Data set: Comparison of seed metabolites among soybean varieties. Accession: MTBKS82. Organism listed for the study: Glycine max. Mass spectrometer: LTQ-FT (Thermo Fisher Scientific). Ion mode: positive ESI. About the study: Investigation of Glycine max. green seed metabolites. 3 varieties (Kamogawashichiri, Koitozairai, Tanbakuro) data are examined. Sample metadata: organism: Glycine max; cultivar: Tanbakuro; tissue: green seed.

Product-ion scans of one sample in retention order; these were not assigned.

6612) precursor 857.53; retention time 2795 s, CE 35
> 60 % at m/z 597.47.
5–25 % at m/z 598.46.
≤ 5 % at m/z 317.38 / 335.21 / 578.27 / 595.61 / 599.37 / 600.26 / 632.68 / 781.50.

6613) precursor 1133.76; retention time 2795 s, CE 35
> 60 % at m/z 1101.47.
25–60 % at m/z 1102.48.
≤ 5 % at m/z 665.33 / 666.35 / 1043.55 / 1083.70.

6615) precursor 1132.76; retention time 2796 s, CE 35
> 60 % at m/z 1101.46.
5–25 % at m/z 1043.57.
≤ 5 % at m/z 665.49 / 892.26 / 1083.73 / 1102.61.

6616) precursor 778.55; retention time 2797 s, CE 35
> 60 % at m/z 375.97 / 500.69 / 665.29 / 741.63 / 758.75 / 760.29.
25–60 % at m/z 308.30 / 648.43 / 651.31 / 761.34.

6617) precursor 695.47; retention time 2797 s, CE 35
> 60 % at m/z 597.54.
25–60 % at m/z 598.52.
5–25 % at m/z 595.52 / 596.76.
≤ 5 % at m/z 317.30 / 415.30 / 523.58 / 579.46 / 677.66 / 678.53.

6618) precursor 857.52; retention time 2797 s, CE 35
> 60 % at m/z 597.49.
5–25 % at m/z 317.39 / 595.67 / 596.82 / 598.67.
≤ 5 % at m/z 335.46 / 337.54 / 577.54 / 578.40 / 839.83.

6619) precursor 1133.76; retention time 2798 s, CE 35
> 60 % at m/z 1101.49.
25–60 % at m/z 1102.49.
≤ 5 % at m/z 665.52 / 892.27 / 1043.33 / 1044.52.

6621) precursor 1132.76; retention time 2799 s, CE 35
> 60 % at m/z 1101.50.
≤ 5 % at m/z 665.27 / 892.41 / 1043.54 / 1083.63 / 1102.53.

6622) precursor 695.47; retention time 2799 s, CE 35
> 60 % at m/z 597.57.
25–60 % at m/z 598.55.
5–25 % at m/z 595.61 / 596.80.
≤ 5 % at m/z 317.40 / 413.02 / 523.51 / 579.60 / 675.41 / 677.55.

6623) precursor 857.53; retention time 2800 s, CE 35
> 60 % at m/z 597.46.
5–25 % at m/z 595.27 / 596.75 / 598.56.
≤ 5 % at m/z 307.46 / 317.39 / 337.63 / 577.10 / 595.88 / 632.57.

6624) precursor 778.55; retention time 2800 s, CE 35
> 60 % at m/z 760.50.
25–60 % at m/z 359.30 / 500.39 / 589.20 / 619.33 / 632.53 / 652.31 / 666.61 / 667.50 / 759.70.

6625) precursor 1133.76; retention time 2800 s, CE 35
> 60 % at m/z 1101.49.
25–60 % at m/z 1102.57.
≤ 5 % at m/z 665.22 / 1043.47.

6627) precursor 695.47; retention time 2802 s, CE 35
> 60 % at m/z 597.46.
25–60 % at m/z 598.65.
5–25 % at m/z 595.56.
≤ 5 % at m/z 317.35 / 523.64 / 561.51 / 579.54 / 675.49 / 677.31 / 678.40.

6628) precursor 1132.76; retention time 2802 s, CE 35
> 60 % at m/z 1101.42.
≤ 5 % at m/z 665.52 / 892.43 / 1043.44 / 1083.85 / 1102.05 / 1102.69.

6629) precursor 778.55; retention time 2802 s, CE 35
> 60 % at m/z 759.12 / 761.16.
25–60 % at m/z 377.18 / 519.54 / 531.66 / 575.40 / 605.54 / 631.55 / 651.79 / 718.37.

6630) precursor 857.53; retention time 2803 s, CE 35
> 60 % at m/z 597.52.
5–25 % at m/z 577.34 / 595.59 / 596.83 / 598.62 / 632.54.
≤ 5 % at m/z 317.31 / 712.52 / 802.33 / 840.43.

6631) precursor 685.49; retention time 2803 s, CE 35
> 60 % at m/z 573.52.
25–60 % at m/z 572.57.
5–25 % at m/z 317.40 / 571.58 / 574.67.
≤ 5 % at m/z 198.27 / 261.19 / 313.33 / 335.41 / 349.87.

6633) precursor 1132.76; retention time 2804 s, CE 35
> 60 % at m/z 1101.44.
≤ 5 % at m/z 665.63 / 1043.43 / 1083.81 / 1102.63.

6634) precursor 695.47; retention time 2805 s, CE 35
> 60 % at m/z 597.55.
25–60 % at m/z 598.59.
5–25 % at m/z 595.53 / 596.58.
≤ 5 % at m/z 261.26 / 317.39 / 505.57 / 523.13 / 579.44 / 677.47.

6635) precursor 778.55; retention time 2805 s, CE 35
> 60 % at m/z 376.15 / 500.23 / 518.41 / 633.39 / 745.05 / 745.68 / 758.56.
25–60 % at m/z 605.41 / 641.47 / 716.92.

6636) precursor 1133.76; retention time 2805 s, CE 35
> 60 % at m/z 1101.50.
25–60 % at m/z 1102.51.
≤ 5 % at m/z 665.47 / 1043.59 / 1044.40 / 1084.79 / 1103.60.

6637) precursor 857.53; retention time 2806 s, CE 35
> 60 % at m/z 597.65.
25–60 % at m/z 596.84.
5–25 % at m/z 595.46 / 598.53.
≤ 5 % at m/z 317.24 / 522.01 / 577.27 / 599.21 / 600.45 / 839.54.

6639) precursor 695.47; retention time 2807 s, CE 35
> 60 % at m/z 597.45.
25–60 % at m/z 598.53.
5–25 % at m/z 595.46.
≤ 5 % at m/z 317.23 / 337.30 / 505.60 / 523.58 / 579.07 / 677.59 / 678.49.

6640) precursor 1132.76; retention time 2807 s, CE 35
> 60 % at m/z 1101.44.
≤ 5 % at m/z 665.32 / 892.29 / 1043.47 / 1083.55 / 1102.49.

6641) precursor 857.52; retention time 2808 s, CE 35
> 60 % at m/z 597.52.
5–25 % at m/z 596.61 / 598.60.
≤ 5 % at m/z 317.20 / 335.23 / 395.02 / 577.23 / 595.43 / 602.43 / 632.69.

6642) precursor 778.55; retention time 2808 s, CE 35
> 60 % at m/z 760.47.
25–60 % at m/z 415.32 / 430.00 / 500.32 / 519.73 / 606.57 / 665.49 / 667.51 / 761.87.
5–25 % at m/z 376.82.

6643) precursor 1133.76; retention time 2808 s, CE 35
> 60 % at m/z 1101.49.
25–60 % at m/z 1102.54.
≤ 5 % at m/z 665.39 / 666.35 / 1043.47 / 1044.45 / 1083.67.

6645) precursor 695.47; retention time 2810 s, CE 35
> 60 % at m/z 597.45.
5–25 % at m/z 595.55 / 598.58.
≤ 5 % at m/z 261.36 / 317.41 / 523.45 / 579.26 / 583.36 / 676.79 / 677.57.

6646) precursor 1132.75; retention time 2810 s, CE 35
> 60 % at m/z 1101.45.
≤ 5 % at m/z 665.54 / 892.51 / 1043.45 / 1083.35 / 1102.56.

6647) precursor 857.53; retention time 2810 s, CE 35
> 60 % at m/z 597.53.
5–25 % at m/z 595.38 / 596.56 / 598.42.
≤ 5 % at m/z 335.28 / 380.11 / 541.53 / 579.50 / 739.50 / 839.34.

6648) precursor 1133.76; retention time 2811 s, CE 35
> 60 % at m/z 1101.48.
25–60 % at m/z 1102.43.
≤ 5 % at m/z 665.30 / 892.42 / 1043.37 / 1084.00.

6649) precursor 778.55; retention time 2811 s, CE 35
> 60 % at m/z 311.33 / 500.79 / 501.57 / 518.92 / 602.12 / 666.40 / 742.52 / 743.61 / 753.65 / 759.41.

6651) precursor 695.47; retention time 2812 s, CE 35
> 60 % at m/z 597.59.
25–60 % at m/z 596.97 / 598.57.
5–25 % at m/z 595.54 / 677.38.
≤ 5 % at m/z 315.34 / 317.33 / 523.51 / 561.55 / 579.48.

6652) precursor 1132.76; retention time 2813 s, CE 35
> 60 % at m/z 1101.49.
≤ 5 % at m/z 665.71 / 859.46 / 1043.42 / 1083.56 / 1102.54.

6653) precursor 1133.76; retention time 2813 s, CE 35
> 60 % at m/z 1101.51.
25–60 % at m/z 1102.48.
≤ 5 % at m/z 665.27 / 1043.46 / 1044.47 / 1084.96 / 1103.34.

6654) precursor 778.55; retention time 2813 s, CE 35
> 60 % at m/z 375.92 / 759.34.
25–60 % at m/z 294.27 / 469.77 / 500.66 / 605.33 / 634.60 / 664.83 / 679.57 / 711.57.

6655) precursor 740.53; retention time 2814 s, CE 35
> 60 % at m/z 599.55.
25–60 % at m/z 600.53.
5–25 % at m/z 597.53 / 598.90 / 627.54 / 628.37 / 629.56.
≤ 5 % at m/z 319.29 / 721.30 / 722.36.

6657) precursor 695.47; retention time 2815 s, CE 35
> 60 % at m/z 597.43.
5–25 % at m/z 595.53 / 598.55.
≤ 5 % at m/z 260.36 / 317.31 / 523.57 / 579.49 / 659.53 / 677.53 / 678.45.

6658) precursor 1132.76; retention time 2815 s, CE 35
> 60 % at m/z 1101.42.
≤ 5 % at m/z 665.36 / 1043.45 / 1083.57 / 1102.54.

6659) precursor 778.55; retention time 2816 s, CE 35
> 60 % at m/z 548.33 / 759.34.
25–60 % at m/z 235.39 / 500.46 / 501.34 / 601.72 / 633.51 / 741.96 / 743.31 / 760.68.

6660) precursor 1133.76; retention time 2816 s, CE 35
> 60 % at m/z 1101.46.
25–60 % at m/z 1102.50.
5–25 % at m/z 1100.79.
≤ 5 % at m/z 665.58 / 892.34 / 1043.33 / 1044.49 / 1083.56 / 1084.65.

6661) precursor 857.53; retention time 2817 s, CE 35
> 60 % at m/z 597.42.
5–25 % at m/z 598.53.
≤ 5 % at m/z 317.27 / 577.27 / 587.01 / 595.64 / 599.45 / 601.06 / 632.59 / 823.62.

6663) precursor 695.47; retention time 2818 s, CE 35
> 60 % at m/z 597.48.
5–25 % at m/z 595.48 / 598.63.
≤ 5 % at m/z 261.35 / 317.34 / 337.54 / 523.55 / 677.45.

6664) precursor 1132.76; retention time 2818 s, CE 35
> 60 % at m/z 1101.48.
≤ 5 % at m/z 665.42 / 834.43 / 892.47 / 1043.35 / 1083.75 / 1102.62.

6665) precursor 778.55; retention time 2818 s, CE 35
> 60 % at m/z 605.38 / 666.62 / 700.33 / 758.62 / 760.30.
25–60 % at m/z 307.91 / 697.34 / 745.21 / 746.48 / 756.06.

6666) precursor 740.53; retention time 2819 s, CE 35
> 60 % at m/z 599.51.
25–60 % at m/z 600.47.
5–25 % at m/z 597.42 / 598.51 / 627.52.
≤ 5 % at m/z 306.39 / 435.24 / 628.69 / 629.58 / 721.13.

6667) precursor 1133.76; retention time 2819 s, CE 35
> 60 % at m/z 1101.51.
25–60 % at m/z 1102.52.
≤ 5 % at m/z 665.42 / 1043.49 / 1044.46.

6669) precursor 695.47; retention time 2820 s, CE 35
> 60 % at m/z 597.44.
25–60 % at m/z 598.53.
5–25 % at m/z 595.59.
≤ 5 % at m/z 261.47 / 317.34 / 337.46 / 523.59 / 541.41 / 579.42 / 677.21.

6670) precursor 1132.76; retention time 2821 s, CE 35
> 60 % at m/z 1101.48.
5–25 % at m/z 1102.52.
≤ 5 % at m/z 665.35 / 892.55 / 1043.55 / 1083.66.

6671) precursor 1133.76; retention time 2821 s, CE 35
> 60 % at m/z 1101.50.
25–60 % at m/z 1102.57.
≤ 5 % at m/z 665.22 / 1043.56 / 1044.77.

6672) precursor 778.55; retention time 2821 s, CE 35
> 60 % at m/z 337.32 / 375.95 / 667.71 / 743.41 / 759.49.
25–60 % at m/z 498.67 / 499.98 / 518.30 / 612.60 / 729.07.

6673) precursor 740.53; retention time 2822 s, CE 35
> 60 % at m/z 599.55.
25–60 % at m/z 600.58.
5–25 % at m/z 597.46 / 598.90 / 627.43.
≤ 5 % at m/z 306.49 / 628.56 / 629.48 / 721.43 / 723.36.

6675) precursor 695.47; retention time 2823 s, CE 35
> 60 % at m/z 597.52.
25–60 % at m/z 598.50.
5–25 % at m/z 595.54 / 596.73.
≤ 5 % at m/z 317.35 / 337.56 / 523.57 / 541.47 / 579.36 / 677.39.

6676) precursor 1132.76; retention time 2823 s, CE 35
> 60 % at m/z 1101.49.
≤ 5 % at m/z 665.42 / 1043.38 / 1083.70 / 1102.51.

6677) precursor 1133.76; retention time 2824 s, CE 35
> 60 % at m/z 1101.46.
25–60 % at m/z 1102.51.
≤ 5 % at m/z 665.34 / 666.32 / 892.40 / 1043.35 / 1044.40 / 1083.53 / 1084.65.

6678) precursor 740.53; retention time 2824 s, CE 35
> 60 % at m/z 599.53.
25–60 % at m/z 600.48.
5–25 % at m/z 597.52 / 598.91 / 627.37 / 629.50.
≤ 5 % at m/z 306.45 / 553.88 / 628.33 / 721.34.

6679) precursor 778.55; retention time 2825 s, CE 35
> 60 % at m/z 500.42 / 518.41 / 553.76 / 760.34.
25–60 % at m/z 575.41 / 679.58 / 725.16 / 727.11 / 758.72 / 761.69.

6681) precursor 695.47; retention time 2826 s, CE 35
> 60 % at m/z 597.55.
25–60 % at m/z 598.60.
5–25 % at m/z 595.55 / 596.89.
≤ 5 % at m/z 317.28 / 335.29 / 337.38 / 505.58 / 523.43 / 677.49.

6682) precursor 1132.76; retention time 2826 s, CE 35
> 60 % at m/z 1101.48.
≤ 5 % at m/z 665.34 / 892.32 / 1043.49 / 1083.64 / 1102.59.

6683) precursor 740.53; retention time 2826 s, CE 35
> 60 % at m/z 599.42.
25–60 % at m/z 600.54.
5–25 % at m/z 597.49 / 627.35.
≤ 5 % at m/z 319.37 / 628.57 / 629.63 / 721.36 / 723.21.

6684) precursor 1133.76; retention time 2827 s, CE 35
> 60 % at m/z 1101.48.
25–60 % at m/z 1102.52.
≤ 5 % at m/z 665.32 / 892.32 / 893.43 / 1043.50 / 1044.60.

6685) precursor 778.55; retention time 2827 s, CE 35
> 60 % at m/z 376.07 / 377.05 / 536.05 / 583.51 / 604.52 / 665.11 / 727.62 / 729.36 / 741.75 / 761.51.

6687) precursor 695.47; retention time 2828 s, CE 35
> 60 % at m/z 597.55.
25–60 % at m/z 598.61.
5–25 % at m/z 595.49 / 596.89.
≤ 5 % at m/z 261.29 / 317.39 / 337.38 / 523.48 / 541.43 / 677.49.

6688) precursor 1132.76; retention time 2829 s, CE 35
> 60 % at m/z 1101.45.
≤ 5 % at m/z 665.41 / 892.40 / 1043.60 / 1083.76 / 1102.53.

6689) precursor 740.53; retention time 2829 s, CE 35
> 60 % at m/z 599.45.
25–60 % at m/z 600.55.
5–25 % at m/z 597.44 / 627.45.
≤ 5 % at m/z 628.46 / 629.55.

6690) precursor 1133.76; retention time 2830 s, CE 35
> 60 % at m/z 1101.49.
25–60 % at m/z 1102.50.
≤ 5 % at m/z 665.49 / 892.40 / 1043.51 / 1044.56 / 1083.67 / 1103.32.

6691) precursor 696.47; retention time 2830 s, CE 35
> 60 % at m/z 597.52.
25–60 % at m/z 598.51.
5–25 % at m/z 599.47.
≤ 5 % at m/z 261.30 / 317.31 / 337.32 / 523.36 / 579.52 / 677.30 / 678.41.

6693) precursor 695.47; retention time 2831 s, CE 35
> 60 % at m/z 597.49.
25–60 % at m/z 598.59.
5–25 % at m/z 595.56.
≤ 5 % at m/z 261.38 / 317.20 / 505.52 / 523.61 / 579.61 / 677.51 / 678.54.

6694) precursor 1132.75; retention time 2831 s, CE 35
> 60 % at m/z 1101.44.
≤ 5 % at m/z 665.48 / 892.47 / 1043.48 / 1102.50.

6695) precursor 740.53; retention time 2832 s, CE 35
> 60 % at m/z 599.45.
25–60 % at m/z 600.57.
5–25 % at m/z 597.51 / 627.42.
≤ 5 % at m/z 337.40 / 628.52 / 629.57 / 721.24 / 722.25.

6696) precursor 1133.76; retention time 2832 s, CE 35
> 60 % at m/z 1101.46.
25–60 % at m/z 1102.48.
≤ 5 % at m/z 665.48 / 892.43 / 1043.50 / 1044.44 / 1084.67.

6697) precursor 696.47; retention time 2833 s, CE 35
> 60 % at m/z 597.50.
25–60 % at m/z 598.54.
5–25 % at m/z 599.65.
≤ 5 % at m/z 243.37 / 317.28 / 337.27 / 523.54 / 579.52 / 677.62 / 678.61.

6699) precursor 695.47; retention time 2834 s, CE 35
> 60 % at m/z 597.54.
25–60 % at m/z 598.62.
5–25 % at m/z 595.59 / 596.93.
≤ 5 % at m/z 317.41 / 523.55 / 541.40 / 579.64 / 659.53 / 677.60.

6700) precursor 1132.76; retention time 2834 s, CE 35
> 60 % at m/z 1101.43.
5–25 % at m/z 1043.40.
≤ 5 % at m/z 665.36 / 1083.57 / 1100.81 / 1102.24.

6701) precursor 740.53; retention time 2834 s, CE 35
> 60 % at m/z 599.47.
25–60 % at m/z 600.51.
5–25 % at m/z 597.48 / 627.46.
≤ 5 % at m/z 319.31 / 628.28 / 629.32 / 721.47.

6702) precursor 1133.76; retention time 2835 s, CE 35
> 60 % at m/z 1101.51.
25–60 % at m/z 1102.51.
≤ 5 % at m/z 665.36 / 892.26 / 1043.49 / 1044.61 / 1083.79.

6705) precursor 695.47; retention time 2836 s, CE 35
> 60 % at m/z 597.47.
25–60 % at m/z 598.64.
5–25 % at m/z 595.38.
≤ 5 % at m/z 317.19 / 505.47 / 523.53 / 539.47 / 579.53 / 677.44 / 678.55.

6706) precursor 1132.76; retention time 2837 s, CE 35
> 60 % at m/z 1101.40.
5–25 % at m/z 1102.45.
≤ 5 % at m/z 892.39 / 1043.53 / 1083.58.

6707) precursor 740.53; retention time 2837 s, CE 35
> 60 % at m/z 599.53.
25–60 % at m/z 600.53.
5–25 % at m/z 597.56 / 598.75 / 627.53 / 629.54.
≤ 5 % at m/z 626.85 / 628.55 / 721.52.

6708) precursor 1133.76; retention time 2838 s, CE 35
> 60 % at m/z 1101.48.
25–60 % at m/z 1102.48.
≤ 5 % at m/z 665.54 / 892.35 / 1043.54 / 1044.43 / 1083.81 / 1084.65.

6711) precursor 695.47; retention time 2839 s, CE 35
> 60 % at m/z 597.45.
25–60 % at m/z 598.54.
5–25 % at m/z 595.53.
≤ 5 % at m/z 243.26 / 317.35 / 523.51 / 541.56 / 542.46 / 579.65 / 677.56.

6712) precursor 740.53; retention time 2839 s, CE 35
> 60 % at m/z 599.48.
25–60 % at m/z 600.51.
5–25 % at m/z 597.46 / 627.45.
≤ 5 % at m/z 626.59 / 628.59 / 629.60 / 641.38 / 721.34.

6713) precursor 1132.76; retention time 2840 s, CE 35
> 60 % at m/z 1101.45.
≤ 5 % at m/z 665.34 / 892.45 / 1043.47 / 1083.60 / 1102.43.

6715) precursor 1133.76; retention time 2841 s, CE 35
> 60 % at m/z 1101.45.
25–60 % at m/z 1102.46.
≤ 5 % at m/z 665.35 / 666.24 / 892.35 / 1043.53 / 1044.54.

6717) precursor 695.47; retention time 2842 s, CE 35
> 60 % at m/z 597.45.
25–60 % at m/z 598.50.
5–25 % at m/z 595.63.
≤ 5 % at m/z 317.23 / 337.51 / 541.48 / 561.85 / 579.57 / 677.45 / 678.54.

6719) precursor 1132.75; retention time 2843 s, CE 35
> 60 % at m/z 1101.46.
5–25 % at m/z 1043.56.
≤ 5 % at m/z 665.30 / 892.33 / 1083.63 / 1102.56.

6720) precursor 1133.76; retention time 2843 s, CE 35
> 60 % at m/z 1101.52.
25–60 % at m/z 1102.55.
≤ 5 % at m/z 665.40 / 1043.46 / 1044.60.

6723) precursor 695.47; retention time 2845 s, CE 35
> 60 % at m/z 597.49.
25–60 % at m/z 598.62.
5–25 % at m/z 595.56.
≤ 5 % at m/z 317.30 / 337.32 / 523.66 / 524.50 / 541.53 / 579.51 / 677.48.

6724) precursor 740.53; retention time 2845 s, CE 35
> 60 % at m/z 599.46.
25–60 % at m/z 600.56.
5–25 % at m/z 597.44 / 627.45.
≤ 5 % at m/z 319.45 / 626.62 / 628.38 / 629.34 / 723.28.

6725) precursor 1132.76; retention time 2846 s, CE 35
> 60 % at m/z 1101.45.
≤ 5 % at m/z 665.35 / 1043.49 / 1083.64 / 1102.66.

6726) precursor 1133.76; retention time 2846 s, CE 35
> 60 % at m/z 1101.44.
25–60 % at m/z 1102.51.
≤ 5 % at m/z 893.40 / 1043.48 / 1044.40 / 1084.67.

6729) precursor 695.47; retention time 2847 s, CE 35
> 60 % at m/z 597.46.
5–25 % at m/z 595.59 / 598.52.
≤ 5 % at m/z 317.44 / 523.39 / 524.60 / 541.53 / 579.30 / 677.45 / 678.45.

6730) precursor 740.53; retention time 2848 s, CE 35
> 60 % at m/z 599.48.
25–60 % at m/z 600.50.
5–25 % at m/z 597.55 / 598.84 / 627.29.
≤ 5 % at m/z 306.44 / 337.37 / 628.37 / 629.62.

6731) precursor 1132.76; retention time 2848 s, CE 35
> 60 % at m/z 1101.47.
≤ 5 % at m/z 665.34 / 892.42 / 1043.76 / 1083.60 / 1102.51.

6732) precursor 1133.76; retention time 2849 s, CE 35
> 60 % at m/z 1101.51.
25–60 % at m/z 1102.48.
≤ 5 % at m/z 665.28 / 666.45 / 893.55 / 1043.57 / 1044.57 / 1083.73 / 1084.78.

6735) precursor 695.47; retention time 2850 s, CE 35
> 60 % at m/z 597.47.
25–60 % at m/z 598.57.
5–25 % at m/z 595.51.
≤ 5 % at m/z 317.34 / 523.56 / 541.49 / 579.71 / 677.46 / 678.52.

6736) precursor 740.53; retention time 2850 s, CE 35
> 60 % at m/z 599.49.
25–60 % at m/z 600.50.
5–25 % at m/z 597.42.
≤ 5 % at m/z 306.53 / 319.34 / 626.86 / 627.52 / 628.40 / 629.60 / 721.48.

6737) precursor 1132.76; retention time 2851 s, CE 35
> 60 % at m/z 1101.47.
≤ 5 % at m/z 665.39 / 892.31 / 1043.54 / 1083.53 / 1102.62.

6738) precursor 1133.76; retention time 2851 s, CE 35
> 60 % at m/z 1101.44.
25–60 % at m/z 1102.46.
≤ 5 % at m/z 665.43 / 893.37 / 1043.49 / 1044.54 / 1083.62.

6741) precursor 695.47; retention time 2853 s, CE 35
> 60 % at m/z 597.50.
5–25 % at m/z 598.63.
≤ 5 % at m/z 317.37 / 523.50 / 595.52 / 677.51 / 678.55.

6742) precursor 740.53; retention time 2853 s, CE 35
> 60 % at m/z 599.47.
25–60 % at m/z 600.46.
5–25 % at m/z 597.50.
≤ 5 % at m/z 627.47 / 628.49 / 629.54.

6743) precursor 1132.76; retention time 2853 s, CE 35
> 60 % at m/z 1101.49.
5–25 % at m/z 1100.86.
≤ 5 % at m/z 665.31 / 1043.55 / 1083.78 / 1102.58.

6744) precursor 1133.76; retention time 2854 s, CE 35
> 60 % at m/z 1101.48.
25–60 % at m/z 1102.52.
≤ 5 % at m/z 665.41 / 892.75 / 1043.51 / 1044.45 / 1083.64.

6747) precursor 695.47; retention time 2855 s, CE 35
> 60 % at m/z 597.46.
25–60 % at m/z 598.64.
≤ 5 % at m/z 317.42 / 505.56 / 523.67 / 542.96 / 579.55 / 580.57 / 595.61 / 677.37.

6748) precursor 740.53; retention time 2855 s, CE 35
> 60 % at m/z 599.50.
25–60 % at m/z 600.58.
≤ 5 % at m/z 319.18 / 597.48 / 627.75 / 628.68 / 629.56.

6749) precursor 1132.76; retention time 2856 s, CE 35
> 60 % at m/z 1101.43.
5–25 % at m/z 1043.52.
≤ 5 % at m/z 665.43 / 892.31 / 1083.84 / 1102.47.

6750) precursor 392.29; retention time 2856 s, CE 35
> 60 % at m/z 148.99.
25–60 % at m/z 278.99.
5–25 % at m/z 150.02 / 167.00 / 260.61.
≤ 5 % at m/z 167.99 / 259.68 / 261.72 / 279.98.

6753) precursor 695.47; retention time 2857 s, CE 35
> 60 % at m/z 597.46.
25–60 % at m/z 598.53.
5–25 % at m/z 595.46.
≤ 5 % at m/z 261.33 / 317.36 / 541.34 / 579.52 / 677.33.

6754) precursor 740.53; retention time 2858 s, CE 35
> 60 % at m/z 599.52.
25–60 % at m/z 600.64.
5–25 % at m/z 598.86.
≤ 5 % at m/z 306.43 / 597.54 / 627.46 / 629.55.

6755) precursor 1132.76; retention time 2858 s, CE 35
> 60 % at m/z 1101.49.
≤ 5 % at m/z 647.25 / 665.32 / 892.20 / 1043.46 / 1083.62 / 1102.60.

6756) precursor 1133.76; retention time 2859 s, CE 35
> 60 % at m/z 1101.49.
25–60 % at m/z 1102.54.
≤ 5 % at m/z 665.50 / 892.42 / 1043.43 / 1044.58.

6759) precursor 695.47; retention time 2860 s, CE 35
> 60 % at m/z 597.50.
25–60 % at m/z 598.63.
5–25 % at m/z 595.51 / 596.77.
≤ 5 % at m/z 243.34 / 317.21 / 523.42 / 524.46 / 579.51 / 677.36.

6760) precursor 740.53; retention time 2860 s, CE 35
> 60 % at m/z 599.49.
25–60 % at m/z 600.57.
≤ 5 % at m/z 597.45 / 627.48 / 628.48 / 629.54.

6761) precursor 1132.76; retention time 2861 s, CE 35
> 60 % at m/z 1101.46.
≤ 5 % at m/z 665.33 / 892.55 / 1043.36 / 1083.51 / 1102.41.

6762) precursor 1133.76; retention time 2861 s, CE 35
> 60 % at m/z 1101.48.
25–60 % at m/z 1102.51.
≤ 5 % at m/z 665.28 / 666.30 / 892.41 / 1043.52 / 1044.43 / 1083.50.

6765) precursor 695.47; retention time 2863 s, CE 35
> 60 % at m/z 597.48.
5–25 % at m/z 595.47 / 598.61.
≤ 5 % at m/z 317.40 / 523.46 / 524.62 / 541.56 / 579.55 / 677.51 / 678.66.

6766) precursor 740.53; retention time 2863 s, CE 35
> 60 % at m/z 599.46.
25–60 % at m/z 600.57.
5–25 % at m/z 597.52.
≤ 5 % at m/z 306.44 / 627.41 / 628.49 / 629.58 / 721.22.

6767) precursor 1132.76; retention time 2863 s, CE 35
> 60 % at m/z 1101.47.
≤ 5 % at m/z 665.43 / 892.31 / 1043.44 / 1102.51.
